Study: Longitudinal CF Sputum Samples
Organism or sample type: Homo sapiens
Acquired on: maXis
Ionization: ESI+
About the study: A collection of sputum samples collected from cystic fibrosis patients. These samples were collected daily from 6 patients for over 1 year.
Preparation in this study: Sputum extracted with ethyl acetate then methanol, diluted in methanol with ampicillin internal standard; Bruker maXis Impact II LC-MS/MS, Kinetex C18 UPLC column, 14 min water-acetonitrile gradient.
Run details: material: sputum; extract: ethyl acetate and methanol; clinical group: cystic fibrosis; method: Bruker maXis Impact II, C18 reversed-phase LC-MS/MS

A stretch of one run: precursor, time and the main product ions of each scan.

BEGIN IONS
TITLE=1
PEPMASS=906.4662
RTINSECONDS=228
906.466 999
904.503 51
903.583 43
903.521 80
903.446 47
902.826 26
902.509 227
896.643 27
893.661 45
875.874 28
871.123 27
861.381 26
843.915 40
793.386 27
783.707 30
759.350 29
687.343 26
677.410 53
652.299 27
645.270 26
627.252 39
624.849 32
597.254 27
490.230 44
452.250 37
263.111 29
215.173 27
132.108 33
END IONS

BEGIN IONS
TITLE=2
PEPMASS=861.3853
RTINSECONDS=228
861.390 999
859.860 35
859.360 32
858.935 35
858.868 43
858.474 57
857.892 32
857.391 34
857.191 34
857.131 54
851.393 32
844.762 33
843.657 44
826.117 32
807.263 35
734.336 34
684.346 32
672.868 31
657.585 37
630.784 74
445.231 38
385.675 39
366.127 56
251.105 40
215.156 38
215.132 45
213.178 40
166.078 31
END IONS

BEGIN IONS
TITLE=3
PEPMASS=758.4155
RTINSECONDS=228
756.877 251
756.592 186
756.355 356
755.882 271
755.384 209
755.342 190
754.828 163
754.145 167
750.405 174
711.205 186
706.794 144
706.369 134
702.300 139
679.878 140
665.372 200
652.536 135
625.362 138
577.741 144
572.289 236
372.172 278
330.132 157
288.153 244
271.171 129
260.162 144
243.148 135
229.153 388
187.108 999
186.125 131
END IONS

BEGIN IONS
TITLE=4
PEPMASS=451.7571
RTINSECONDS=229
449.236 38
417.246 39
402.230 49
401.228 189
384.200 84
373.234 74
352.199 33
351.698 128
342.695 30
302.170 86
293.157 37
255.163 42
254.160 244
237.133 127
230.075 38
201.122 129
185.100 49
174.129 99
173.127 999
128.105 51
120.078 56
86.095 89
END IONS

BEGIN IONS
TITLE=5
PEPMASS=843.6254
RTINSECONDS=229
843.622 999
841.623 35
841.356 41
839.989 31
839.430 43
839.349 27
838.204 31
836.551 31
834.889 34
829.855 30
793.313 34
756.352 29
730.280 27
711.445 28
666.779 28
573.226 46
572.215 75
544.207 27
522.245 34
471.232 37
459.244 141
415.234 36
388.104 38
385.240 39
376.230 31
326.181 28
229.150 34
END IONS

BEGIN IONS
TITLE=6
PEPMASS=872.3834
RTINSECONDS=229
872.381 999
870.870 187
870.758 52
870.613 122
870.452 100
870.377 166
870.109 73
869.877 78
869.659 51
869.449 54
869.131 90
868.129 104
862.364 80
862.137 78
861.867 114
861.615 114
861.382 128
861.130 163
860.862 50
859.884 96
846.459 47
843.371 63
715.355 50
639.291 46
514.297 47
510.303 54
320.119 50
279.142 62
END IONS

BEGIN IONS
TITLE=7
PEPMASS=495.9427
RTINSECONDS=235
495.941 999
476.272 47
475.779 88
475.281 98
461.282 95
439.765 113
425.765 36
295.183 79
294.179 471
279.170 53
268.140 62
265.157 41
263.135 53
244.093 51
235.104 63
227.065 41
187.108 50
175.087 51
165.049 39
147.109 162
145.099 36
136.076 45
130.083 47
129.100 147
120.079 336
86.094 39
84.077 40
84.043 46
END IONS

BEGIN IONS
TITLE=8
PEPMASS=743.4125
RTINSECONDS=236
743.413 999
741.904 75
741.736 62
741.402 213
741.058 91
740.427 121
740.376 79
740.345 98
739.399 63
728.296 68
710.782 60
689.697 104
683.027 58
668.320 63
667.325 62
624.317 82
596.328 95
585.322 58
581.678 65
575.289 64
572.360 69
475.214 78
473.246 79
437.237 64
334.138 69
229.117 65
187.108 302
86.095 60
END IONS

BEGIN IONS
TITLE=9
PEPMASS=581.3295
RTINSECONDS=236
581.332 999
575.660 74
557.290 55
556.791 90
548.289 83
547.781 94
543.289 52
537.969 62
528.637 54
523.211 67
517.334 96
515.225 78
496.355 73
482.720 48
447.299 46
386.178 82
339.207 47
284.120 55
243.140 58
233.148 341
229.156 65
226.117 179
203.137 95
201.122 61
186.121 98
132.101 77
129.099 235
120.085 52
END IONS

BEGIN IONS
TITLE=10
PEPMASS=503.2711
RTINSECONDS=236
503.265 542
500.611 263
493.777 237
470.192 199
453.223 195
451.233 393
417.246 443
397.210 483
379.198 222
329.146 999
288.199 274
281.109 197
263.148 207
230.075 584
229.152 379
229.117 359
228.132 188
214.122 498
203.136 229
202.125 182
202.088 213
201.124 638
197.128 214
197.091 427
186.137 198
169.094 370
121.079 195
86.095 341
END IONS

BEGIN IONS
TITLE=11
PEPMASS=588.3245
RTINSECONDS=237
588.321 378
585.652 136
584.996 159
574.330 200
573.328 460
557.289 228
556.791 144
546.340 164
545.340 270
494.771 137
460.251 161
457.254 156
390.199 246
344.182 224
263.134 163
261.157 610
243.131 202
234.168 267
233.162 999
231.101 150
229.153 231
229.118 184
215.136 192
201.125 221
199.182 141
129.098 292
120.079 538
86.093 173
END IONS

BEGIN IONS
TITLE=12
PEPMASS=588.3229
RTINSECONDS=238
588.327 398
586.293 52
579.819 62
573.335 356
557.290 58
529.785 126
515.784 62
504.246 66
495.269 50
461.256 73
460.250 150
458.236 77
457.258 48
390.210 77
362.210 57
344.179 160
343.157 49
302.139 53
261.161 514
243.145 49
234.167 115
233.164 999
231.098 136
229.151 87
226.116 52
129.099 81
120.079 299
86.092 56
END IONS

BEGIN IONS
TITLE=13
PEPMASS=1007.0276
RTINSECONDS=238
1007.028 999
1005.224 76
1004.524 352
1004.412 65
997.647 90
985.937 94
985.030 62
976.464 64
947.469 56
938.406 69
907.435 58
903.598 56
891.622 58
886.503 62
875.632 65
865.442 58
860.733 77
843.408 64
802.851 69
718.443 73
707.447 60
672.481 56
619.324 68
519.239 108
487.310 88
343.203 56
327.176 64
301.125 61
END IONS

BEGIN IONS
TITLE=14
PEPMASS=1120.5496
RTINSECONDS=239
1120.549 999
1117.546 13
1116.576 14
1103.562 16
1102.556 27
1032.340 14
990.529 18
990.452 46
989.451 88
892.389 24
891.400 13
890.389 64
870.465 18
742.424 15
741.407 81
705.325 32
698.374 22
630.336 50
629.332 103
628.329 331
511.237 15
498.239 17
497.228 47
479.214 13
399.187 12
381.142 14
275.139 13
238.116 13
END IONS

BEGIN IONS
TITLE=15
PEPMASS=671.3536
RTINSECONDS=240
669.314 301
585.302 115
573.808 144
544.292 770
539.245 113
526.277 196
516.300 202
458.270 117
457.264 327
440.279 115
439.249 220
431.212 999
413.198 140
403.215 245
344.181 179
323.168 123
318.128 719
314.156 149
313.156 343
300.118 212
263.138 837
229.153 221
227.100 142
215.137 383
166.086 220
159.088 105
121.084 125
120.078 812
END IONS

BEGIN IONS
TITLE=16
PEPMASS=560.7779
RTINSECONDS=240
498.235 64
497.232 215
494.232 69
493.228 227
469.238 144
415.216 66
400.221 59
399.167 75
398.165 723
381.149 187
380.144 877
370.169 109
287.133 337
270.108 141
269.122 62
252.104 82
251.103 532
231.169 155
227.099 54
224.110 92
223.106 999
213.086 139
186.086 110
159.089 97
132.100 173
129.100 58
120.078 92
86.095 156
END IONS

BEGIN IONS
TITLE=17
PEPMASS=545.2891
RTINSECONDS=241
508.258 120
425.244 110
423.736 130
415.204 180
395.192 157
391.177 265
359.265 149
317.128 125
316.129 460
312.155 364
276.135 455
260.196 200
245.110 207
244.107 999
233.171 105
229.154 123
216.111 757
213.086 271
205.095 116
199.178 114
199.090 116
187.084 470
171.108 172
159.091 147
132.099 240
132.078 321
130.065 168
120.077 457
END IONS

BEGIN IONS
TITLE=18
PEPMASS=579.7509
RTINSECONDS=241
579.752 999
577.879 115
577.364 127
576.859 264
576.356 260
564.315 194
523.711 90
523.205 181
464.678 98
450.667 90
419.247 103
353.177 89
353.150 86
350.162 95
302.170 90
277.122 96
263.135 103
246.132 122
245.187 86
223.109 184
219.144 132
166.081 157
159.091 232
136.073 116
132.099 92
129.100 87
120.080 221
115.083 88
END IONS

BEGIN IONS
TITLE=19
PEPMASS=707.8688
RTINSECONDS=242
707.871 747
706.326 166
705.350 324
704.892 193
659.709 164
649.821 205
649.319 155
640.325 437
635.326 178
593.293 208
583.778 417
577.300 222
576.296 736
562.323 361
424.207 189
416.252 303
415.251 600
414.234 204
413.239 999
342.201 183
298.178 156
284.196 210
263.142 164
232.175 161
231.170 257
171.112 211
143.116 151
120.079 193
END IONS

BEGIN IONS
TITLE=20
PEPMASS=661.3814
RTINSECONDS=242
447.241 106
446.244 160
418.243 89
416.250 123
415.253 304
396.225 68
363.206 85
362.207 255
300.175 176
299.170 999
298.174 145
280.164 130
276.133 75
271.174 134
248.138 155
247.141 91
245.129 88
231.167 100
231.108 99
217.134 72
216.137 110
215.137 785
185.090 242
171.111 283
167.080 102
143.117 220
120.078 144
101.068 221
END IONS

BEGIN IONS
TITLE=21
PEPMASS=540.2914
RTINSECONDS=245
538.322 49
531.279 35
524.283 32
453.244 58
440.229 41
425.245 32
368.191 52
326.151 30
325.185 70
325.151 104
298.162 47
297.155 212
288.160 65
277.114 77
270.146 34
263.138 95
229.151 35
215.137 31
202.122 32
201.123 361
174.132 87
173.127 999
166.083 36
129.101 38
120.079 42
86.095 151
END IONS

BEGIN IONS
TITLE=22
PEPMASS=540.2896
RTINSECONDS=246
531.277 91
500.590 64
500.220 80
488.268 70
467.216 70
453.265 90
439.781 93
409.824 62
397.203 94
325.188 155
288.153 94
264.136 153
263.137 485
253.173 65
230.155 78
230.113 75
227.106 68
213.158 87
203.144 102
201.120 267
173.127 999
159.088 192
155.078 67
144.078 91
136.074 82
129.100 179
102.051 61
86.095 69
END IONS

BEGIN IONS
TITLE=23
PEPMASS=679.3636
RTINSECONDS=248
679.363 999
677.826 58
677.648 51
677.394 222
671.319 51
662.877 52
627.720 53
622.019 52
619.780 56
610.659 53
560.877 55
544.238 58
536.254 54
535.306 52
532.303 53
509.613 53
449.218 68
415.253 55
350.176 75
344.182 77
313.155 81
263.141 124
246.121 80
229.150 87
215.140 77
201.128 70
136.072 67
120.079 113
END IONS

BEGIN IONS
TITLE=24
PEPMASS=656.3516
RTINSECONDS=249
654.303 151
650.003 136
592.855 149
510.331 115
490.228 144
486.256 117
472.794 128
444.222 115
430.251 125
378.143 184
377.182 132
377.144 999
364.147 132
350.150 149
349.145 494
344.153 125
318.175 116
284.192 130
277.148 181
244.135 147
242.151 122
233.167 163
230.074 228
203.136 162
199.174 164
173.056 123
166.085 127
120.077 198
END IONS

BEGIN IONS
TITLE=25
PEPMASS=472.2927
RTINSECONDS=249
457.267 176
426.321 217
391.230 366
385.222 339
383.275 229
356.231 264
311.210 179
292.203 194
278.152 999
270.189 252
257.157 185
253.165 639
251.099 446
249.158 241
245.194 169
231.093 262
229.120 211
228.132 176
217.130 217
169.131 303
147.110 503
136.074 470
133.057 216
132.098 241
130.082 199
129.100 565
119.051 233
86.093 239
END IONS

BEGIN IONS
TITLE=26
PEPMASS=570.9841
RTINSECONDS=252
570.981 139
539.285 106
538.782 169
523.966 106
523.296 121
422.218 104
393.208 140
380.137 120
371.225 161
362.205 233
343.232 146
340.255 189
265.151 320
265.118 146
259.143 161
258.145 999
250.162 103
249.158 359
242.185 285
230.152 269
229.152 125
217.135 182
215.135 142
213.157 110
199.178 346
136.072 114
129.100 535
86.094 418
END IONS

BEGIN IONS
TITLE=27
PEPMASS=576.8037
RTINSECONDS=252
576.802 262
565.315 63
564.315 329
511.267 33
477.206 34
476.212 135
417.241 62
362.204 101
361.183 87
357.134 33
343.157 49
329.145 54
300.153 87
288.196 45
263.143 39
248.147 47
247.142 404
246.125 35
245.130 70
230.078 110
229.120 47
220.150 155
219.148 999
202.077 47
159.088 63
136.078 39
121.079 75
120.078 432
END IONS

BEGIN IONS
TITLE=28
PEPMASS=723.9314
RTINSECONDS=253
721.415 87
720.920 95
711.900 96
670.331 121
638.328 99
621.297 94
610.866 89
609.865 169
597.328 100
562.732 109
560.319 124
540.278 95
523.309 91
510.813 94
510.316 362
509.817 232
430.240 129
429.230 549
426.268 137
425.774 237
401.241 294
375.174 170
317.157 248
316.152 999
229.155 790
187.142 202
120.077 103
END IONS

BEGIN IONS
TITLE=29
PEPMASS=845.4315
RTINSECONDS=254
845.434 999
843.876 510
843.623 766
843.472 161
843.364 556
843.143 270
842.939 314
842.690 114
842.443 110
841.599 120
789.677 130
772.932 118
730.859 250
726.120 143
721.831 140
684.844 135
667.331 110
641.932 109
630.261 118
613.222 116
564.327 136
562.320 289
548.793 118
455.179 114
415.251 254
298.244 124
284.183 115
118.084 117
END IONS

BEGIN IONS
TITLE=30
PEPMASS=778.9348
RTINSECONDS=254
778.934 999
777.374 87
776.376 123
775.427 110
760.385 97
665.361 103
609.392 111
594.910 98
590.331 107
589.385 85
589.341 194
588.333 272
561.332 82
560.338 189
558.808 114
553.289 315
489.274 147
442.268 99
441.263 460
403.440 83
385.251 90
343.201 122
342.198 292
229.153 399
217.116 81
213.163 305
201.121 83
185.164 81
END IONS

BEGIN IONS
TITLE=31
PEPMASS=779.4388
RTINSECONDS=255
779.444 999
777.425 187
776.865 99
775.597 95
731.522 92
706.357 94
673.359 125
665.352 164
650.853 93
608.343 103
607.048 99
588.339 611
560.351 173
553.298 444
522.300 89
475.254 86
442.272 169
441.275 589
439.292 98
413.284 113
342.207 175
298.123 83
229.151 258
215.139 104
213.160 209
185.162 227
159.072 121
120.077 128
END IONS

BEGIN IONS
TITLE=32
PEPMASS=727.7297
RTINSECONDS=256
727.726 263
721.726 36
721.403 41
657.382 35
490.225 33
462.233 38
426.195 35
377.144 71
349.145 36
330.167 107
230.079 36
216.140 48
215.138 398
188.147 97
187.142 999
END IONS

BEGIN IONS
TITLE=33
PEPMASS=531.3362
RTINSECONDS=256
528.773 110
505.262 149
461.526 103
451.308 126
439.236 142
412.269 165
385.239 225
286.139 148
283.173 111
270.144 151
252.127 106
229.155 124
227.172 293
226.155 193
215.137 370
199.104 190
187.142 999
185.093 229
173.127 193
173.087 102
171.110 186
159.091 127
157.093 130
136.074 193
129.100 416
112.085 103
110.068 143
101.070 127
END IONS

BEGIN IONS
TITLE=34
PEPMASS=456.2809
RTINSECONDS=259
453.265 103
412.252 108
374.307 105
370.206 165
342.943 101
342.234 107
336.946 112
331.229 105
311.070 107
308.168 103
302.678 114
285.187 106
272.313 110
258.112 101
257.124 145
243.157 100
242.147 437
240.102 132
230.119 105
229.152 999
225.119 140
201.126 133
189.084 119
173.128 471
163.083 110
141.100 168
129.065 154
86.095 103
END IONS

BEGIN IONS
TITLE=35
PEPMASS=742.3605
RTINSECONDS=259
742.362 999
740.381 109
739.362 105
734.943 110
731.744 127
728.634 138
724.129 111
722.732 140
715.561 116
711.138 122
693.294 141
675.970 110
667.800 105
625.605 133
623.791 116
612.399 111
612.330 130
609.801 108
607.396 105
559.357 121
501.244 126
480.189 120
446.263 143
417.184 115
339.210 109
243.190 103
104.048 127
103.049 121
END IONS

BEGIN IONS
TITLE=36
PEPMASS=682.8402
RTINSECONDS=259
681.335 111
663.374 134
657.347 102
638.326 93
634.290 154
615.665 93
614.810 105
596.275 89
557.281 101
537.758 90
518.255 130
515.971 102
506.251 88
504.283 98
490.285 120
405.162 124
376.215 98
329.233 95
269.129 94
264.140 230
263.140 999
249.123 132
231.162 98
217.132 150
215.146 212
211.139 91
175.114 101
150.073 90
END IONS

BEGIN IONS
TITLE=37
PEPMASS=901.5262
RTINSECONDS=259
901.523 999
884.510 88
883.512 71
771.436 226
770.434 406
658.371 64
657.338 171
642.384 77
641.393 460
640.331 65
623.361 61
613.387 72
556.302 81
530.315 70
529.301 193
528.303 643
510.292 138
501.306 126
500.302 109
462.213 70
416.216 75
415.220 515
397.206 177
356.217 88
342.208 113
314.166 89
243.135 84
200.135 64
END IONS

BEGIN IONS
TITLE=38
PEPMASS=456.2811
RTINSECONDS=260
442.261 91
440.218 82
424.248 91
422.238 68
371.216 79
370.211 482
353.202 90
353.176 79
352.197 77
331.233 83
325.187 85
315.203 66
314.208 186
286.163 86
285.153 72
257.123 233
242.147 514
240.095 209
239.110 89
230.161 177
229.153 999
214.152 185
201.121 199
183.147 98
174.128 162
173.126 658
86.096 278
84.042 95
END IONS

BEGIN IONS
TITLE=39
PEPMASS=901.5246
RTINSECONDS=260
901.523 999
892.452 105
884.526 99
832.535 101
771.427 128
770.426 469
707.768 76
657.344 156
642.392 193
641.386 454
623.373 137
556.310 78
544.276 76
529.305 225
528.302 799
510.567 78
510.290 155
500.304 84
489.275 77
488.332 76
483.286 85
469.293 137
427.182 78
415.219 542
387.213 80
342.200 110
314.168 88
185.161 80
END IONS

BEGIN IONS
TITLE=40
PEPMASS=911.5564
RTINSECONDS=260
911.554 241
908.063 104
889.335 70
859.360 76
712.452 78
685.406 105
684.412 278
683.410 999
667.385 90
666.386 246
665.395 287
636.365 70
570.326 239
555.350 117
553.321 85
552.311 168
542.318 87
535.296 78
511.882 74
487.227 70
483.286 110
466.257 87
459.285 90
442.271 83
370.210 90
344.183 145
257.119 136
229.149 74
END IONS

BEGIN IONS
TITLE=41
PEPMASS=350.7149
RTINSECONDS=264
342.198 74
333.089 102
322.124 92
287.087 53
262.088 46
259.068 69
242.147 102
231.075 42
229.116 348
214.160 47
213.064 66
203.125 43
202.123 48
201.122 999
201.063 134
189.068 110
173.069 115
161.042 75
160.041 493
156.102 63
131.111 43
118.083 41
116.031 57
114.036 435
106.065 157
87.024 56
86.095 85
84.043 46
END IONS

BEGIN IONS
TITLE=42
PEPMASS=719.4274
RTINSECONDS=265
719.425 532
717.414 300
665.333 125
572.335 301
571.328 999
570.359 139
554.307 234
544.346 138
543.336 145
526.290 177
512.223 130
472.257 795
471.299 128
444.263 179
441.292 164
440.281 408
434.766 185
360.179 168
359.174 932
341.225 283
339.194 137
329.167 129
246.090 523
245.134 206
229.152 200
227.181 136
147.114 139
132.100 230
END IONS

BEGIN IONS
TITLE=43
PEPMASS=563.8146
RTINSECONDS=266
555.303 393
546.581 361
507.936 323
507.595 329
489.932 396
462.763 367
460.284 416
450.236 387
449.239 393
431.745 419
425.235 606
408.234 647
407.230 961
401.223 473
397.245 421
384.200 341
373.222 416
352.165 326
351.696 999
312.155 852
302.155 453
294.147 710
284.158 349
283.183 323
229.156 566
215.136 696
173.131 892
86.105 393
END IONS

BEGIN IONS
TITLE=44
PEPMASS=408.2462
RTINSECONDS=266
344.179 122
342.217 63
341.212 118
339.210 59
338.207 93
327.171 68
326.180 108
320.200 59
312.075 63
311.998 62
310.213 78
307.203 64
231.095 89
228.134 490
215.140 97
213.085 140
203.099 88
201.130 77
200.137 999
199.179 81
197.126 313
188.150 64
183.109 130
155.115 130
132.103 340
120.077 67
88.035 65
86.095 99
END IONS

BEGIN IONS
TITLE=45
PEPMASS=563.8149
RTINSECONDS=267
554.820 259
552.771 347
532.053 337
531.612 289
503.202 236
434.959 382
429.234 259
426.257 257
419.749 228
408.740 232
407.243 228
401.229 253
399.749 224
397.247 326
396.246 236
379.229 470
351.695 581
313.159 259
312.154 999
302.167 370
294.147 633
263.150 301
217.132 299
197.124 447
173.128 652
159.089 744
132.103 259
120.078 290
END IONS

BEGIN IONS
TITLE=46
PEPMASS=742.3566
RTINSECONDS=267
742.358 999
740.555 102
739.888 195
739.431 155
739.392 122
736.089 122
731.348 130
723.133 183
722.945 220
704.444 147
666.025 144
619.347 101
584.079 108
577.297 105
564.309 122
490.273 102
477.219 107
465.206 108
457.254 111
435.222 127
379.670 103
340.665 107
331.175 123
282.144 105
229.160 111
215.140 135
202.077 129
118.105 119
END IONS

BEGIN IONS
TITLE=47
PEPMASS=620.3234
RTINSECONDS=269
620.320 314
618.544 220
614.858 214
611.805 354
601.127 269
577.256 205
564.314 492
544.349 213
527.253 225
515.336 218
514.215 272
489.268 222
486.251 229
430.016 205
417.246 281
394.203 256
334.172 218
318.179 267
316.151 334
303.151 410
302.150 999
283.147 213
235.106 347
207.112 698
159.092 265
129.098 267
128.059 203
120.081 222
END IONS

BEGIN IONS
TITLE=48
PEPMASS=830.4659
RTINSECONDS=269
830.473 124
828.473 186
827.150 134
783.404 142
729.384 234
616.326 119
586.323 139
581.279 117
578.830 149
573.792 142
552.339 134
500.266 246
475.252 269
468.243 125
456.286 204
453.272 188
357.208 153
356.218 594
328.219 117
313.187 140
280.139 163
279.134 999
243.133 209
231.096 156
226.118 142
197.128 157
129.100 122
110.066 116
END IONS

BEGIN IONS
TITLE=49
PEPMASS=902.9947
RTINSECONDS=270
902.992 999
901.420 32
893.995 28
843.975 58
843.471 43
838.384 29
831.525 29
732.896 33
677.847 43
677.379 30
634.377 32
633.375 109
590.354 36
589.343 104
588.338 218
560.380 32
560.340 67
479.285 30
478.277 88
477.267 118
475.266 32
442.275 33
441.266 93
413.276 30
342.205 89
214.167 34
213.155 32
171.121 32
END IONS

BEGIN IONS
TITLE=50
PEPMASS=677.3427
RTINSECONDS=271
677.339 999
668.340 118
643.410 350
577.309 142
576.800 115
565.317 304
564.311 603
448.218 219
417.243 169
350.154 150
349.150 955
342.201 197
332.128 137
331.139 347
321.155 182
303.202 141
289.201 109
288.204 227
235.109 120
219.146 115
207.113 115
202.081 494
201.122 150
186.124 158
174.088 245
157.058 140
120.079 515
86.094 135
END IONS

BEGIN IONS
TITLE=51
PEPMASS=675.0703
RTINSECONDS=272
672.710 238
668.833 391
668.346 235
660.277 246
644.408 311
643.409 999
635.720 303
633.860 253
577.307 232
568.313 215
564.317 754
511.284 306
455.280 231
448.218 518
417.240 290
350.149 274
349.149 990
342.199 541
331.138 302
303.204 320
288.198 341
235.112 245
229.113 335
219.145 229
202.081 645
201.121 230
129.103 268
120.079 451
END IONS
